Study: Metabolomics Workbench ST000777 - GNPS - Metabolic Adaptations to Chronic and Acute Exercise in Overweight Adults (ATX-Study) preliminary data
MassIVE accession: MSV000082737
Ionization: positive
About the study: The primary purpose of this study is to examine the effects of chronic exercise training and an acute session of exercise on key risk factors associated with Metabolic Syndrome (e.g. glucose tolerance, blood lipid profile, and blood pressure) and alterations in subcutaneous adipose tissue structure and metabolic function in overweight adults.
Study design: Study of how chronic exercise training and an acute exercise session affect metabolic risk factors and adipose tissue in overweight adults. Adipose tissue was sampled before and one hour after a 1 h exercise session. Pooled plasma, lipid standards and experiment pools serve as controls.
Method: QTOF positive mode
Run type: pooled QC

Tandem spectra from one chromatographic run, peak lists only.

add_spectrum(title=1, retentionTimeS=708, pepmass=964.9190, mzs=[551.5026,579.5330,607.5654,635.5950,663.6276,691.6572,879.7451,964.9243], intensities=[6,20,8,3,30,30,1,100])

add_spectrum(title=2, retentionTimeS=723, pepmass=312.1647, mzs=[73.0298,133.0901,165.0595,183.1034,198.9177,221.1187,234.9380,239.1527,251.9665,267.1463,270.1439,295.1381,295.1932,312.1693], intensities=[11,25,10,66,11,15,15,45,11,27,13,12,50,100])

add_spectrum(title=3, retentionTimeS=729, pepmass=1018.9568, mzs=[577.5184,605.5492,633.5812,661.6122,689.6432,717.6744,719.6904,745.7047,1018.9673], intensities=[2,9,7,22,6,9,22,4,100])

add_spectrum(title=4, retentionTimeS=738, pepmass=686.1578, mzs=[123.1168,468.4057,563.8593,581.8822,581.8924,589.8901,607.9166,625.8929,625.9283,649.1075,649.1327,649.6124,683.4732,686.1624], intensities=[3,2,2,1,3,1,1,3,3,2,2,2,3,100])

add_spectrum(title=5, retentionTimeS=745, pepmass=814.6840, mzs=[184.0728,185.0771,671.5762,745.5028,745.5302,763.5256,814.6849], intensities=[30,3,1,2,3,5,100])

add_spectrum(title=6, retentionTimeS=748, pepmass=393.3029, mzs=[149.0237,150.0264,151.0283,167.0328,168.0387,169.0401,254.9124,271.9366,272.9529,281.1635,315.9252,332.9522,333.0239,376.2620], intensities=[100,90,62,9,8,10,8,7,7,11,16,16,18,8])

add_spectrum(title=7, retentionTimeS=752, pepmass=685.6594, mzs=[123.1158,440.3849,467.4179,468.4104,649.1150,685.6602], intensities=[2,3,1,6,4,100])

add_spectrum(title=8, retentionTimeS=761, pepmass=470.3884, mzs=[79.0588,88.1121,102.1290,283.1743,350.0384,385.1727,393.2592,426.1682,453.3508,470.3883], intensities=[1,26,2,3,1,11,5,5,2,100])

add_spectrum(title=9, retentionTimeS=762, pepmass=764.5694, mzs=[88.1121,102.1288,184.0733,443.0318,579.5347,616.1755,617.1587,617.1844,623.4774,623.4974,663.4582,679.3790,679.4260,764.5700], intensities=[1,10,1,1,16,1,1,2,1,2,1,1,1,100])

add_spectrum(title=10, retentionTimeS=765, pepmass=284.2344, mzs=[73.0307,88.1131,89.0625,114.9604,127.0884,133.0867,163.9707,177.1118,195.1243,199.1827,239.1487,242.1462,267.1447,284.2327], intensities=[11,38,12,4,5,26,9,3,3,6,100,6,75,54])

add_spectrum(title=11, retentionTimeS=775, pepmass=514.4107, mzs=[88.1137,413.2641,514.4118], intensities=[28,18,100])

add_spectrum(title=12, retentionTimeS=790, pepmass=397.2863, mzs=[59.0634,88.1118,102.1302,173.0427,216.9512,256.9676,258.9358,276.9487,276.9640,336.9717,339.1457], intensities=[6,15,8,15,11,19,25,52,30,100,19])

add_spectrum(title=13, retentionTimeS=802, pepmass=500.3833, mzs=[88.1145,102.1283,374.9738,380.1792,465.2909,483.3682], intensities=[39,100,46,23,52,40])

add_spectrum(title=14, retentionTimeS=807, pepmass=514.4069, mzs=[88.1120,413.2654,514.4136], intensities=[28,23,100])

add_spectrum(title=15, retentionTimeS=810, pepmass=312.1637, mzs=[73.0298,88.1146,89.0618,121.0632,133.0875,183.1013,216.9250,221.1218,234.9377,239.1476,251.9775,267.1434,295.1923,312.1651], intensities=[14,4,10,5,7,100,7,9,15,84,25,30,70,100])

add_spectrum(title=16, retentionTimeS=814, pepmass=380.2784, mzs=[88.1140,98.9768,102.1287,195.1252,201.0491,259.9401,279.0930,285.9500,319.9991], intensities=[17,4,100,5,9,71,81,16,34])

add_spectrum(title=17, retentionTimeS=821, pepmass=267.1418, mzs=[98.9860,104.9923,105.0270,107.9699,184.1836,207.0431], intensities=[100,44,15,60,97,41])

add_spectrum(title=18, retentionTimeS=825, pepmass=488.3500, mzs=[88.1141,121.0660,133.0847,165.0915,177.1129,209.1188,277.2203,359.2057,471.3318], intensities=[3,5,4,5,7,4,7,47,100])

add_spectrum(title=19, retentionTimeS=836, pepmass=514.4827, mzs=[88.1132,102.1298,413.2674,454.2003,514.4818], intensities=[100,11,72,3,37])

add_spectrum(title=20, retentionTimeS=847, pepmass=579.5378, mzs=[88.1128,102.1304,414.2683,519.2673,579.5330], intensities=[1,1,1,5,100])

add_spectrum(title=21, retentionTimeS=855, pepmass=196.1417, mzs=[69.9621,73.0273,73.0327,112.0490,113.9502,151.0979,154.1013,154.9743,179.0933,179.1084], intensities=[7,4,15,38,69,71,50,100,30,24])

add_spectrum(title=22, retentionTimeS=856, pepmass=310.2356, mzs=[88.1128,181.0880,183.1886,209.1226,211.1090,225.0517,237.1173,249.9938,265.9933,275.2034,292.1981,292.9659,293.1289,293.1749], intensities=[75,34,25,32,36,25,27,20,31,24,29,29,29,100])

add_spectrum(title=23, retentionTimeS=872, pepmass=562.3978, mzs=[88.1128,477.1769,502.1183,562.3994], intensities=[14,4,6,100])

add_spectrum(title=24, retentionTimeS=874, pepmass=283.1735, mzs=[88.1153,102.9696,114.9611,162.9887,163.0248,171.0282,181.0137,196.1397,222.9614,222.9836,223.0535,223.0810,227.0900,283.1741], intensities=[14,100,49,39,51,14,28,26,16,19,36,16,19,48])

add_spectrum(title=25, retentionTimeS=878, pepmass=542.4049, mzs=[88.1126,225.0085,507.3426,542.4038], intensities=[10,7,23,100])

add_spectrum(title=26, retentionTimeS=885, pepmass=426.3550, mzs=[88.1130,100.1098,144.9351,196.1481,244.9108,260.9051,305.9674,336.8545,339.2537,354.8720,365.9670,366.0333,366.1575,426.3602], intensities=[34,8,7,8,30,11,12,10,8,37,8,11,13,100])

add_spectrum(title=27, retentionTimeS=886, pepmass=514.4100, mzs=[88.1133,102.1285,175.1243,312.1432,413.2577,413.2729,438.2010,470.2412,514.4094], intensities=[28,3,3,4,5,7,5,3,100])

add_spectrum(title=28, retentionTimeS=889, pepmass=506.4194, mzs=[88.1145,102.1356,116.1436,256.9908,265.8770,341.9829,385.9653,416.8448,421.1741,427.9137,446.2026,453.2184,471.2332,506.4213], intensities=[37,4,63,7,7,8,3,9,6,3,13,13,13,100])

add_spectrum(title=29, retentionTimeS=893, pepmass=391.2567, mzs=[149.0235,167.0339,261.1488,279.1595], intensities=[100,14,3,10])

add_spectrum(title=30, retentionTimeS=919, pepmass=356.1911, mzs=[73.0312,121.0648,128.9531,133.0842,165.0878,227.1269,235.8920,239.1539,260.9381,283.1751,311.1736,339.1816,339.2578,356.1942], intensities=[11,17,14,19,20,95,14,7,9,40,15,9,11,100])

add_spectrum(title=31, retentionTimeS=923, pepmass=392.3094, mzs=[71.0873,149.0232,150.0266,167.0337,168.0370,271.9402,279.1599,280.1628], intensities=[3,100,48,13,6,5,4,8])

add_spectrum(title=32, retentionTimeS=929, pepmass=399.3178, mzs=[88.1134,102.1260,180.9768,256.9630,299.1593,317.2083,338.9684,339.0021,339.1497,399.3135], intensities=[5,3,4,36,8,6,100,7,7,39])

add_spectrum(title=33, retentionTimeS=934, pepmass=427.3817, mzs=[88.1126,104.9915,185.1192,262.9788,262.9966,315.1768,323.0245,344.9845,345.2135,345.2397,427.3816], intensities=[58,22,59,44,9,48,58,80,50,20,100])

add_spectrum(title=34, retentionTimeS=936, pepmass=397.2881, mzs=[88.1135,216.9512,232.9610,256.9660,258.9358,276.9438,276.9565,292.9985,336.9286,336.9685,336.9836,336.9993,337.0576,338.9771], intensities=[20,11,41,14,48,100,30,21,44,72,17,36,22,22])

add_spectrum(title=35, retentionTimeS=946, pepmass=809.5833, mzs=[184.0722,626.5281,626.5828,750.5514,809.5864], intensities=[5,3,2,2,100])

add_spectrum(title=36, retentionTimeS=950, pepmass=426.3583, mzs=[88.1140,100.1150,102.1295,336.8687,426.3591], intensities=[36,13,3,2,100])

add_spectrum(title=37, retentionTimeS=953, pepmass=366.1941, mzs=[88.1124,201.0460,279.0937,280.9106], intensities=[44,12,100,3])

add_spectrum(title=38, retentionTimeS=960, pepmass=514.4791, mzs=[88.1128,102.1282,116.1462,329.2047,413.2704], intensities=[100,5,10,11,96])

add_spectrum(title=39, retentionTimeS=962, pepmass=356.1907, mzs=[89.0608,121.0656,133.0838,135.0025,165.0899,227.1276,242.9216,260.9331,278.9501,283.1724,295.9364,311.1711,339.2524,356.1939], intensities=[6,9,6,8,11,97,7,11,7,30,33,8,15,100])

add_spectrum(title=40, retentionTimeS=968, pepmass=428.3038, mzs=[73.0314,88.1134,102.1282,121.0648,227.1309,271.1540,277.2196,282.9682,299.1489,323.9657,345.9915,367.9468,367.9835,428.3018], intensities=[1,12,26,2,1,22,1,1,6,3,1,6,1,100])

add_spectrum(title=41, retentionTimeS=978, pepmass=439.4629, mzs=[88.1140,102.1281,352.3522,357.1479,439.4646], intensities=[77,25,13,5,100])

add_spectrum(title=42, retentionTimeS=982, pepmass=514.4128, mzs=[88.1123,371.2564,413.2696,514.4127], intensities=[20,4,11,100])

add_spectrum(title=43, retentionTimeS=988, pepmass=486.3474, mzs=[88.1131,217.9610,227.0579,269.1132,316.1883,340.9818,357.1628,364.9618,366.0087,401.1544,423.1618,425.9805,469.4239,486.3528], intensities=[17,5,5,13,6,4,6,6,6,24,5,7,7,100])

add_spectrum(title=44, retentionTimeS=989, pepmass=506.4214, mzs=[74.0962,84.0814,88.1129,102.1326,116.1447,423.2329,446.1457,446.2158,489.1212,489.1812,506.4184], intensities=[3,3,36,9,93,5,5,20,11,8,100])

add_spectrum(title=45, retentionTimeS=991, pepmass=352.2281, mzs=[88.1140,121.0875,231.9205,231.9448,274.9375,291.9675], intensities=[90,18,38,13,42,100])

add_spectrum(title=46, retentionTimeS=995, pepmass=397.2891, mzs=[88.1093,232.9558,256.9644,257.0062,276.9043,276.9344,276.9512,335.9028,336.9163,336.9626,336.9788,336.9966,337.1009,397.2914], intensities=[7,34,33,4,4,21,11,4,25,43,19,36,37,100])

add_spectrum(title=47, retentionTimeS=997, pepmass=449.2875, mzs=[59.0625,102.1270,244.8909,354.9521,388.8916,388.9417,389.0356,405.0266,449.2852], intensities=[20,3,3,3,6,7,6,3,100])

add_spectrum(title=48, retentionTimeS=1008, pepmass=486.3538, mzs=[88.1128,365.9730,426.0209,486.3478], intensities=[23,1,6,100])

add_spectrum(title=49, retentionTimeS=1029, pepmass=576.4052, mzs=[102.1260,516.1906,559.3815,576.4100], intensities=[3,5,10,100])

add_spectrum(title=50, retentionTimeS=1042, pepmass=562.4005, mzs=[88.1141,504.2027,562.4030], intensities=[13,4,100])

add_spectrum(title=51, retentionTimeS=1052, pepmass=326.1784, mzs=[88.1142,107.9672,265.9516,265.9670,265.9873,309.2274,326.1829], intensities=[54,6,19,6,8,6,100])

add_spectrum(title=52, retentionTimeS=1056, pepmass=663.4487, mzs=[102.1256,439.2037,495.2621,495.2863,551.3063,551.3323,562.3997,576.4113,607.3954,663.4529], intensities=[4,11,18,2,2,12,9,10,21,100])

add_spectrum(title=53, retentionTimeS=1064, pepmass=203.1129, mzs=[82.9996,101.0086,101.9511,102.0904,143.0163,143.0541], intensities=[38,45,12,4,14,100])

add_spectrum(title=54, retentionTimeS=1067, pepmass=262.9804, mzs=[82.9990,101.0128,104.9926,132.1386,143.0149,143.0235,143.0564,180.9737,203.0767,203.1140,262.9824], intensities=[4,5,31,14,2,7,33,2,30,58,100])

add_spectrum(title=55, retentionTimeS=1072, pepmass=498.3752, mzs=[88.1126,316.9214,344.9443,356.9906,372.9719,377.8282,385.0124,411.2397,463.1302,498.3801], intensities=[27,3,25,2,57,2,15,4,17,100])

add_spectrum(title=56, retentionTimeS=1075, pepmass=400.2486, mzs=[74.0996,88.1133,121.0649,165.0893,209.1192,271.1545,327.2028,339.9690,355.2022,383.2806,400.2462], intensities=[4,47,9,6,3,56,11,7,6,100,35])

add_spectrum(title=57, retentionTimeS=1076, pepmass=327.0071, mzs=[80.9732,88.1135,98.9848,174.9931,215.0260,220.8743,223.1170,233.0346,240.1727,250.9995,310.1773,327.0041], intensities=[7,5,78,66,20,6,8,8,4,68,2,100])

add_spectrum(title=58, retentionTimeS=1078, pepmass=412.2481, mzs=[55.0562,59.0626,83.0871,88.1163,100.1122,262.9881,289.9805,291.9552,307.9776,310.1823,325.1911,325.2191,368.0041,412.2537], intensities=[13,22,15,8,100,23,15,10,46,15,10,10,22,59])

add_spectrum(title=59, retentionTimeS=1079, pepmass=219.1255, mzs=[54.9887,71.9534,98.9763,158.9964,159.0331,177.0459], intensities=[8,4,100,17,42,3])

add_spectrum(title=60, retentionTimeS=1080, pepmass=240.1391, mzs=[85.0425,89.0627,127.0887,133.0828,195.1197,195.1272,198.0941,223.1158,240.1351], intensities=[14,8,23,8,9,18,22,47,100])

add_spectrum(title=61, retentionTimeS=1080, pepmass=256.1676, mzs=[77.0389,89.0612,127.0867,133.0855,136.9207,163.0747,177.1107,195.9571,214.1608,239.1249,239.1457,239.1830], intensities=[5,8,4,5,7,19,3,9,4,8,100,3])

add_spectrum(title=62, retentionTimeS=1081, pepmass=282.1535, mzs=[73.0318,88.1109,98.9754,101.9493,162.0013,162.0099,180.9652,180.9812,219.1247,222.0494,222.0676,237.9808,265.1006,282.1558], intensities=[17,16,10,10,22,11,10,23,29,26,13,11,8,100])

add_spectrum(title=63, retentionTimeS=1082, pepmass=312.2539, mzs=[57.0713,73.0290,89.0619,133.0836,154.1184,183.1025,221.1137,234.9444,239.1480,251.9160,252.0089,267.1429,295.2057,312.2497], intensities=[8,26,8,3,3,85,12,4,99,15,17,72,23,100])

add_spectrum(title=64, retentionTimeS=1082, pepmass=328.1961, mzs=[73.0304,80.9747,88.1127,89.0582,98.9851,153.0592,174.9861,177.1112,177.1239,234.0442,252.0112,283.1771,311.1764,328.1977], intensities=[14,4,15,5,30,3,7,3,2,9,10,40,50,100])

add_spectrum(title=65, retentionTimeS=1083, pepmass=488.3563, mzs=[133.0900,177.1135,209.1165,233.1867,359.2060,471.3348,488.3550], intensities=[5,3,5,2,16,53,100])

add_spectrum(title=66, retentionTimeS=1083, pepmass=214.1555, mzs=[113.0349,127.0876,155.0784,197.1277], intensities=[21,5,6,100])

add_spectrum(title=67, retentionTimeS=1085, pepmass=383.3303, mzs=[112.9244,130.9318,158.9287,172.9792,198.9604,218.9154,218.9466,234.9866,260.9874,262.9636,278.9698,322.9849,339.0182,383.3293], intensities=[16,33,15,28,14,15,35,13,20,14,26,100,13,94])

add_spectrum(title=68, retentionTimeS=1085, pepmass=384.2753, mzs=[73.0275,130.9326,157.9122,165.0964,175.9153,217.9621,227.1281,255.1214,264.9558,279.9673,323.9927,324.0074,384.2731], intensities=[13,6,4,5,6,5,23,23,7,15,3,2,100])

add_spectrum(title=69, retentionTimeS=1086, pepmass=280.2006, mzs=[98.9760,99.9798,158.9964,159.0329,159.9993,160.0362,201.0423,202.0503,219.0564,219.0874,220.0279,220.0575,220.0929,280.2029], intensities=[100,25,43,59,24,44,6,15,7,7,7,27,26,10])

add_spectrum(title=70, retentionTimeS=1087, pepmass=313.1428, mzs=[91.0536,91.0622,149.0228,184.1013,205.0868,210.8890,212.1474,228.9033,234.8927,250.8286,313.1454], intensities=[60,16,100,4,40,8,4,4,6,6,76])

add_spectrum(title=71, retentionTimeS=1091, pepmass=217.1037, mzs=[98.9740,114.9189,157.0141,217.1066], intensities=[52,2,30,100])

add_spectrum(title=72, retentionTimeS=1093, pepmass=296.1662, mzs=[87.0453,103.0384,140.0007,149.0206,165.1107,166.0043,177.1097,184.0186,191.0883,195.1126,251.1324,279.1457,279.1849,296.1685], intensities=[12,10,6,36,7,7,14,14,4,11,4,50,25,100])

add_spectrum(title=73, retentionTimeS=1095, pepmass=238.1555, mzs=[73.0299,84.0820,84.0924,88.1090,88.1241,137.0301,155.1146,159.0375,196.1085,203.1361,221.1035,238.1595], intensities=[8,7,4,18,7,8,6,12,10,13,3,100])

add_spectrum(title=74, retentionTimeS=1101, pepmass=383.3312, mzs=[130.9334,172.9777,174.9207,202.9677,216.9653,218.9150,218.9467,234.9764,256.9659,278.9746,322.9924,339.0033,339.0292,383.3320], intensities=[35,18,12,9,10,12,19,10,14,12,100,17,10,85])

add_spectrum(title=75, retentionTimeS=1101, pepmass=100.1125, mzs=[55.0577,55.9929,83.0872,100.1150], intensities=[100,3,77,94])

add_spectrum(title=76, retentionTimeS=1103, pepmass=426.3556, mzs=[83.0968,100.1113,102.1277,218.0186,260.0260,306.0121,365.9808,426.3528], intensities=[4,100,8,6,13,14,7,32])

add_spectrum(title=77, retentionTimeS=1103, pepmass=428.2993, mzs=[88.1164,100.1101,100.1148,102.1277,165.0948,271.1557,277.2207,299.1616,308.0177,324.0269,367.9573,368.0155,383.2709,428.3010], intensities=[8,3,2,14,2,27,2,2,2,2,4,5,2,100])

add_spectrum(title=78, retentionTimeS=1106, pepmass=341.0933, mzs=[152.0611,152.9084,194.9251,220.9464,280.9263,280.9874,296.8729,296.9568,296.9824,341.0938], intensities=[27,2,8,11,25,25,9,6,9,100])

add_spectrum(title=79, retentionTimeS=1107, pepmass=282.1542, mzs=[73.0286,87.0424,88.1106,88.1193,98.9759,101.9513,161.0018,162.0088,162.0313,180.9786,219.1260,222.0637,265.1355,282.1529], intensities=[9,18,9,8,8,8,15,43,14,41,26,33,16,100])

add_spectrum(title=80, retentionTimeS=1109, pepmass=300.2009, mzs=[88.1160,89.0604,130.9405,133.0845,133.0965,154.9386,177.1069,180.9751,180.9883,199.0467,214.9635,283.1737,300.2016], intensities=[7,9,3,8,5,4,6,17,4,4,6,100,15])

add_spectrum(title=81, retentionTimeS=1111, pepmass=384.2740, mzs=[73.0299,121.0644,130.9325,165.0936,175.9207,217.9649,218.9422,227.1295,255.1224,279.9699,288.9342,323.9925,367.2520,384.2738], intensities=[6,4,7,8,14,16,6,19,35,6,7,18,3,100])

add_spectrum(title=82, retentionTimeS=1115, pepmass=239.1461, mzs=[84.0820,105.0335,152.0699,170.0827,180.9795,197.0935,197.1517], intensities=[15,34,51,43,55,100,23])

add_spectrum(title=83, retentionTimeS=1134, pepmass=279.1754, mzs=[98.9763,149.0233,158.9967,159.0328,201.0462,219.0181,219.0547,219.0904], intensities=[100,7,53,72,11,4,23,23])

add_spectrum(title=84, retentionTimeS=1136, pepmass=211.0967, mzs=[88.1132,149.0619], intensities=[100,37])
